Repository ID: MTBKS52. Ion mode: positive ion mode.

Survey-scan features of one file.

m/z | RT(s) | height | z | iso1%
504.460 | 931 | 1.3e1 | - | -
157.002 | 931 | 1.2e1 | - | -
657.613 | 931 | 1.2e1 | - | -
508.483 | 931 | 3.0e1 | - | -
715.194 | 931 | 2.7e1 | - | -
616.581 | 931 | 2.6e1 | - | -
140.961 | 931 | 2.0e1 | - | -
302.898 | 931 | 2.0e1 | - | -
527.529 | 931 | 1.6e1 | - | -
100.963 | 931 | 1.6e1 | - | -
521.487 | 931 | 1.5e1 | - | -
548.524 | 932 | 4.6e1 | - | -
165.994 | 932 | 2.6e1 | - | -
607.599 | 932 | 2.3e1 | - | -
480.453 | 932 | 1.9e1 | - | -
693.683 | 932 | 1.8e1 | - | -
497.490 | 932 | 1.1e1 | - | -
680.714 | 932 | 1.0e1 | - | -
228.198 | 932 | 6.1e0 | - | -
644.620 | 932 | 2.9e1 | - | -
629.570 | 932 | 1.3e1 | - | -
215.132 | 932 | 7.1e0 | - | -
554.566 | 933 | 4.1e1 | - | -
549.514 | 933 | 2.1e1 | - | -
637.294 | 933 | 8.1e0 | - | -
365.109 | 933 | 7.1e0 | - | -
634.626 | 933 | 3.7e1 | - | -
145.964 | 933 | 3.6e1 | - | -
614.535 | 933 | 1.9e1 | - | -
102.090 | 933 | 1.7e1 | - | -
587.545 | 933 | 1.3e1 | - | -
716.692 | 933 | 1.2e1 | - | -
493.456 | 933 | 7.1e0 | - | -
638.629 | 934 | 3.0e1 | - | -
624.635 | 934 | 2.9e1 | - | -
560.511 | 934 | 2.6e1 | - | -
101.967 | 934 | 1.1e1 | - | -
660.644 | 934 | 2.4e1 | - | -
656.607 | 934 | 1.8e1 | - | -
100.959 | 934 | 1.7e1 | - | -
514.526 | 934 | 1.7e1 | - | -
700.671 | 934 | 1.3e1 | - | -
606.597 | 935 | 4.3e1 | - | -
534.496 | 935 | 3.7e1 | - | -
532.489 | 935 | 2.9e1 | - | -
608.600 | 935 | 4.2e1 | - | -
648.632 | 935 | 3.5e1 | 1 | 60
610.613 | 935 | 3.0e1 | - | -
575.545 | 935 | 2.2e1 | - | -
114.015 | 935 | 1.8e1 | - | -
672.627 | 935 | 1.7e1 | - | -
653.678 | 935 | 1.3e1 | - | -
587.545 | 935 | 1.3e1 | - | -
730.714 | 935 | 9.1e0 | - | -
741.708 | 935 | 7.1e0 | - | -
563.540 | 936 | 2.9e1 | - | -
511.501 | 936 | 1.7e1 | - | -
182.195 | 936 | 1.6e1 | - | -
500.526 | 936 | 1.5e1 | - | -
714.677 | 936 | 1.4e1 | - | -
728.687 | 936 | 8.1e0 | - | -
142.996 | 936 | 3.0e1 | - | -
537.518 | 936 | 2.7e1 | - | -
715.195 | 936 | 2.7e1 | - | -
664.665 | 936 | 2.6e1 | - | -
573.511 | 936 | 1.1e1 | - | -
240.892 | 936 | 1.1e1 | - | -
429.423 | 936 | 9.1e0 | - | -
110.525 | 936 | 6.1e0 | - | -
618.590 | 937 | 3.6e1 | - | -
565.548 | 937 | 2.9e1 | - | -
674.654 | 937 | 2.7e1 | - | -
678.686 | 937 | 2.6e1 | - | -
605.565 | 937 | 1.9e1 | - | -
586.516 | 937 | 1.3e1 | - | -
679.698 | 937 | 1.1e1 | - | -
557.579 | 937 | 1.0e1 | - | -
720.723 | 937 | 1.0e1 | - | -
576.548 | 937 | 4.6e1 | - | -
508.491 | 937 | 3.5e1 | - | -
591.569 | 937 | 3.0e1 | - | -
115.970 | 937 | 2.6e1 | - | -
468.466 | 937 | 1.3e1 | - | -
392.299 | 937 | 7.1e0 | - | -
568.584 | 938 | 4.4e1 | - | -
496.492 | 938 | 3.5e1 | - | -
242.895 | 938 | 7.2e0 | - | -
522.506 | 938 | 4.3e1 | - | -
660.653 | 938 | 3.7e1 | - | -
560.521 | 938 | 2.9e1 | - | -
673.625 | 938 | 1.2e1 | - | -
102.092 | 938 | 1.1e1 | - | -
671.598 | 938 | 9.2e0 | - | -
554.566 | 939 | 4.5e1 | - | -
594.604 | 939 | 3.9e1 | - | -
676.681 | 939 | 2.8e1 | - | -
528.536 | 939 | 2.2e1 | - | -
506.478 | 939 | 2.1e1 | - | -
525.526 | 939 | 1.8e1 | - | -
684.635 | 939 | 1.5e1 | - | -
